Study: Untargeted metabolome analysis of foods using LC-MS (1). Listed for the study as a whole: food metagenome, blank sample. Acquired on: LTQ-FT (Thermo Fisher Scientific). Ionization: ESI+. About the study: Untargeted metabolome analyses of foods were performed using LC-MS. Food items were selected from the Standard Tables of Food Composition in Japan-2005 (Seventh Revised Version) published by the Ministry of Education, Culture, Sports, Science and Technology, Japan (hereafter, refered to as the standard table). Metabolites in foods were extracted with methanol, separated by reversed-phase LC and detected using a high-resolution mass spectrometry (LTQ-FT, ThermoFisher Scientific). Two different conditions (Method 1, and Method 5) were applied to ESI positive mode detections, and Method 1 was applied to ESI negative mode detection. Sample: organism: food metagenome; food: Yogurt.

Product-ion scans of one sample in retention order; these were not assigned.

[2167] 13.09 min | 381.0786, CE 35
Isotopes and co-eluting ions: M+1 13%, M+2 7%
204.2024	18
248.3082	13
261.2058	13
271.7357	13
277.2385	10
290.3457	81
291.2048	100
291.8956	14
343.1096	8
345.8370	31
351.2838	40
362.1504	10
363.1186	93

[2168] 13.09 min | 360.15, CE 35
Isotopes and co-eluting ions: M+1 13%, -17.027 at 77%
162.8917	6
270.2780	29
278.0021	3
281.2587	4
294.2530	10
306.7250	17
324.1995	21
325.0092	29
342.3189	43
343.0868	100
351.4115	9

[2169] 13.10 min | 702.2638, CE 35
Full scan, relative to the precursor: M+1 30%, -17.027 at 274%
360.3401	22
460.8234	26
580.3835	55
642.0157	100
642.7104	42
684.0178	50

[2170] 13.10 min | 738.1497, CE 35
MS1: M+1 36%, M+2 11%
277.1083	4
396.1154	13
438.0396	6
456.0997	100
486.2089	4
538.1780	5
566.6732	3
575.7439	3
619.0236	8
678.0454	3
679.0781	17
702.0630	6
708.0307	4
720.2722	16

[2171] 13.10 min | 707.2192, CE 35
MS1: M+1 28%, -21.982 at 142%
365.1577	100
366.2685	35
465.2723	5

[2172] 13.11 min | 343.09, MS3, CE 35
163.0799	45
271.0492	8
324.9718	100
326.1553	38

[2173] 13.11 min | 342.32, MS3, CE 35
121.1994	100
252.0580	84
256.4378	22
282.3553	51
283.8979	62
294.0671	79
306.7377	20

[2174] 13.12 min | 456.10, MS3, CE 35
136.7419	5
276.1624	6
277.0949	13
294.0851	25
305.7639	6
307.1573	6
319.1022	11
330.8401	14
336.8107	58
348.9899	9
396.0744	24
397.0877	100
397.8525	7
438.0800	13

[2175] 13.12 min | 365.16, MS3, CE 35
185.7818	2
203.1968	28
305.1458	100
306.1445	14
335.9641	3
347.1264	84
348.3101	9

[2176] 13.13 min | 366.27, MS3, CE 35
163.7204	24
305.1923	100
306.1429	38
348.1188	41

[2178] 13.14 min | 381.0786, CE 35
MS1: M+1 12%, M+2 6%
217.8560	24
264.0903	8
278.2238	12
298.1279	38
298.8649	73
333.1367	21
335.0611	13
343.2753	28
363.0597	100
369.2936	35
371.4591	17
375.1043	81

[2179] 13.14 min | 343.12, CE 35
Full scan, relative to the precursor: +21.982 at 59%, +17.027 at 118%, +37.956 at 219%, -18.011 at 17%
103.9635	4
157.1084	5
180.8815	4
184.9349	6
202.9318	4
229.0614	3
271.1205	2
283.0014	3
306.7478	2
324.8633	100
327.1614	24
334.9075	10

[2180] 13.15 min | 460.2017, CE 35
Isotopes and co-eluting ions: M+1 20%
144.9306	4
162.8964	23
270.7936	2
289.2881	3
306.7499	6
324.9488	100
342.8971	57
442.2378	3

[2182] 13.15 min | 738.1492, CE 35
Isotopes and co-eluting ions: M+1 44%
396.1542	13
438.3167	8
456.1459	100
491.6797	4
519.3917	6
522.0541	5
558.1078	6
575.6968	4
641.5432	5
671.4890	4
679.0328	13
693.5900	3
719.5627	11
720.2094	31

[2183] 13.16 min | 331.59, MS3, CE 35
129.2937	6
268.1721	5
306.5726	47
316.0140	60
322.7544	100

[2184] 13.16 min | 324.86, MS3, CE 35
279.6573	100

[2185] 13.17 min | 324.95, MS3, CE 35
127.0464	6
144.9560	34
162.8373	100
178.9746	13
271.2169	34
289.1603	24
307.2134	27

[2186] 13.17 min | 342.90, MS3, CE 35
180.8251	14
324.3798	19
324.9968	100

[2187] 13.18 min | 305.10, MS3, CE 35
185.2970	4
245.1080	100
246.2582	4
255.7314	4
275.1489	4

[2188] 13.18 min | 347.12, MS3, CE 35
185.1956	41
203.1310	38
204.1232	11
259.3306	16
287.2411	45
317.2358	100
329.0414	22
338.8431	59

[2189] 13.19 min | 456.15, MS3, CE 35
142.1489	4
272.1870	4
276.0361	8
277.2573	24
319.2085	5
334.7256	11
336.8626	91
348.1436	5
378.2063	6
379.0833	11
390.4958	12
396.0501	12
397.0122	100
438.1665	80

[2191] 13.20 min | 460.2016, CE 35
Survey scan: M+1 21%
144.8361	3
162.9246	29
270.9145	2
306.8071	9
324.3240	15
325.0057	100
342.3359	6
343.0024	60
442.0487	5

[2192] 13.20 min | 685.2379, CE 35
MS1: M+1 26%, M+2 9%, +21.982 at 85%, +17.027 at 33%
324.9540	16
343.0559	100
469.0480	33
504.4327	17
505.1415	12
519.5141	43
525.8951	11
528.5558	33
562.4297	11
576.9938	29
626.4841	40
636.4023	15
649.1284	14
666.9669	84

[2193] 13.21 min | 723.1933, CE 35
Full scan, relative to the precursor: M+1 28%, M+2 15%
325.4017	12
381.0372	100
427.0179	26
531.3864	42
552.0482	55
614.6094	22
662.8226	16
704.2405	9

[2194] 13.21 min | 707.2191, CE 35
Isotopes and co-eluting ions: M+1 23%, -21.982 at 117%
365.2683	100

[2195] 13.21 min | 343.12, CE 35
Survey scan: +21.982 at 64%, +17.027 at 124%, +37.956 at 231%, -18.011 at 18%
156.9635	2
163.0060	7
180.7968	3
185.0042	4
306.6727	4
324.8625	57
327.0472	3
328.1248	3
331.7035	100
333.0455	3
334.6846	12

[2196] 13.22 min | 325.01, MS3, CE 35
97.2184	17
144.9806	100
162.2487	67
163.1879	24
271.2629	50
288.8592	44
306.3960	25

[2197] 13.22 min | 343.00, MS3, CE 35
162.7935	46
306.6459	5
324.6107	100
325.2722	55

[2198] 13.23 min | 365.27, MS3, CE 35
203.0409	13
245.1803	3
305.1863	100
335.3584	5
347.2209	72

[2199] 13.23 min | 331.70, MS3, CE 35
120.0274	4
248.2911	3
255.9176	4
306.5857	2
309.7606	3
311.5622	33
316.1574	56
320.4667	29
322.6931	100
324.2971	6

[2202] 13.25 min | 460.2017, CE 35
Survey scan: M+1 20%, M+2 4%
144.9754	4
162.8542	34
180.9853	5
270.8312	5
288.7918	5
305.9869	3
306.7577	6
324.4040	16
325.0432	100
342.9174	76
442.1056	4

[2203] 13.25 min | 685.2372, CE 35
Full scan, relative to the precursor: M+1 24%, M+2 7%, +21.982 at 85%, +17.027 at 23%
495.0021	31
496.5763	22
501.4993	32
504.9466	100
528.1688	49
544.9921	19
585.0948	41
605.6721	33
626.5669	69
631.1415	27
635.7442	27
640.8741	45
654.9941	65
667.0023	48

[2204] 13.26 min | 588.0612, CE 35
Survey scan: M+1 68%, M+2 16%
275.0037	2
290.0524	5
305.8547	2
334.7988	5
380.0334	3
395.0276	22
396.1328	11
398.0439	9
446.1107	2
489.9703	2
526.0977	3
544.0523	100
569.0328	3
569.8705	3

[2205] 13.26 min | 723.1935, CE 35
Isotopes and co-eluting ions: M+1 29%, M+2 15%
314.0819	11
369.4172	35
381.2252	84
563.2549	15
564.9860	12
608.8891	100
624.8884	32
650.6262	44
663.4166	44
664.2303	36
704.8967	32

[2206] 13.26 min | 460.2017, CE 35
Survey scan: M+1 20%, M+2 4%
145.0213	3
162.8717	26
288.9674	4
306.0481	2
306.9483	9
324.8579	100
325.9798	23
342.9433	68
343.9934	16
396.8575	4
452.3014	3

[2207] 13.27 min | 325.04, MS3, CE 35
127.1706	6
145.1427	13
162.7452	100
172.9786	10
202.9807	11
271.2267	11
288.6738	35
289.2846	20
306.2216	16
306.9097	13

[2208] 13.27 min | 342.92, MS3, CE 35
162.8775	5
180.8503	5
271.2512	7
324.7879	100

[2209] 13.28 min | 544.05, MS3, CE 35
233.9965	20
275.8510	76
288.0843	14
289.9970	13
293.9963	28
306.0629	33
331.9236	13
335.9724	21
361.8463	26
378.0599	21
396.0507	58
398.0403	100
439.0666	22
479.9987	15

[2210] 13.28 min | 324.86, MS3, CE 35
163.0494	100
288.9218	91

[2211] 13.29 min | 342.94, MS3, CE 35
162.6595	15
191.0546	5
312.0918	6
325.0054	100

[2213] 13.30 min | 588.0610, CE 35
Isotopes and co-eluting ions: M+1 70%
274.9434	4
290.1577	4
334.7410	6
361.9681	3
380.0712	3
394.9670	10
396.0400	11
397.4568	3
398.1868	4
446.2468	3
525.9880	5
544.1451	100
569.2971	5
579.2294	4

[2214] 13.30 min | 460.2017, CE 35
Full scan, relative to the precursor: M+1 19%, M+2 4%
144.9446	3
162.8650	29
163.8456	7
270.9734	2
272.0656	2
289.0889	5
307.0308	4
324.8983	100
325.9919	28
342.9092	68
343.9593	26
396.9482	3
443.1445	3
452.7375	5

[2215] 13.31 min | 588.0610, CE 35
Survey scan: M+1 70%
277.0422	24
318.9987	3
330.9341	9
336.3576	4
336.9689	34
348.9810	4
379.0496	4
396.9542	100
427.0112	9
469.0234	5
529.0538	6
544.0694	12
545.1143	12
571.0682	18

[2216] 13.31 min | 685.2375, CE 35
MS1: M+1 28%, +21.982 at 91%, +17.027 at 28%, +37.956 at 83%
444.9182	13
480.1127	27
492.9208	20
495.2214	53
504.8911	17
528.4891	100
531.7653	21
568.1758	17
587.0137	16
589.6699	17
626.2019	80
641.0943	15
649.0208	56
666.9978	17

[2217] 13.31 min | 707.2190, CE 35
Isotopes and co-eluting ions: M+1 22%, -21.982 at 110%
365.2004	100
515.1102	3
568.3922	4
589.8149	3
620.1903	2

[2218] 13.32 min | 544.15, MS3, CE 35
257.9954	8
275.8984	88
278.1173	8
290.1339	19
294.1499	15
306.1282	19
317.9771	12
335.9404	14
380.0513	14
396.0482	40
397.9506	100
438.9938	33
498.0031	8
526.1050	23

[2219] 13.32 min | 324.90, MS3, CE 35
144.7519	59
162.1318	31
163.1621	71
306.7796	100

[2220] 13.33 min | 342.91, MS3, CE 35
324.7773	100

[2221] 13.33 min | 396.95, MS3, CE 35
228.9263	3
277.0493	34
288.5799	5
307.1241	4
319.0071	5
330.9050	35
336.9171	100
349.0061	17
379.1129	6

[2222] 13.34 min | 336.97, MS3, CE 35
276.9534	100
293.2352	7

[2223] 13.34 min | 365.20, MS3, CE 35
178.5829	8
203.1154	58
265.6873	23
305.3262	54
347.2503	100

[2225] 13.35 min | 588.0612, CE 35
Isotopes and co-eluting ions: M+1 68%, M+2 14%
334.9340	4
394.9911	9
396.0385	7
398.0789	8
446.1243	2
489.7603	4
526.1349	2
544.1536	100
569.1976	4

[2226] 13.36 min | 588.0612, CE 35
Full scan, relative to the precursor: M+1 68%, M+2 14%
277.0165	28
318.9616	3
331.0169	11
336.7732	52
348.9169	6
379.1010	6
396.9761	100
397.8230	3
427.0040	11
469.0713	4
529.1567	6
544.1172	20
545.2067	13
571.1208	14

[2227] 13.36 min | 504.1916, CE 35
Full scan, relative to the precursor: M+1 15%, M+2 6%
162.0388	100
180.8308	5
271.2651	2
308.3694	3
324.3897	18
325.0049	17
342.9590	15
375.2689	10
406.1076	4
438.0128	15
462.1402	3
466.2533	2
486.2716	8

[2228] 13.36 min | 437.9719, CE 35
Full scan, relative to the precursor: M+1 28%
393.9872	100

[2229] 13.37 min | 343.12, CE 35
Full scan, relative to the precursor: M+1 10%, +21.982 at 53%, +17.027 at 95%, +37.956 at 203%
104.0764	11
156.9778	15
175.0889	12
185.1752	36
203.1053	8
275.0449	5
280.1471	4
296.7979	7
307.1240	15
314.1785	11
324.8913	100
326.1422	6
327.2267	54
334.7705	55

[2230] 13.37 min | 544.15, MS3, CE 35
233.8678	9
257.8435	10
259.8275	9
276.0004	72
290.1353	21
294.0287	21
302.0240	32
335.9551	26
361.7258	26
379.8901	20
396.1130	34
397.9871	100
498.1610	13
526.1872	42

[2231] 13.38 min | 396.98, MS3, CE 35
228.9810	8
264.5981	3
271.1214	3
277.0700	44
288.4820	9
289.1352	3
306.9267	8
319.0476	14
331.0160	53
336.8276	100
337.7081	6
348.9584	23
379.0964	23

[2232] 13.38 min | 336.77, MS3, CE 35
277.0890	100

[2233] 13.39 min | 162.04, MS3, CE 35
133.4646	100
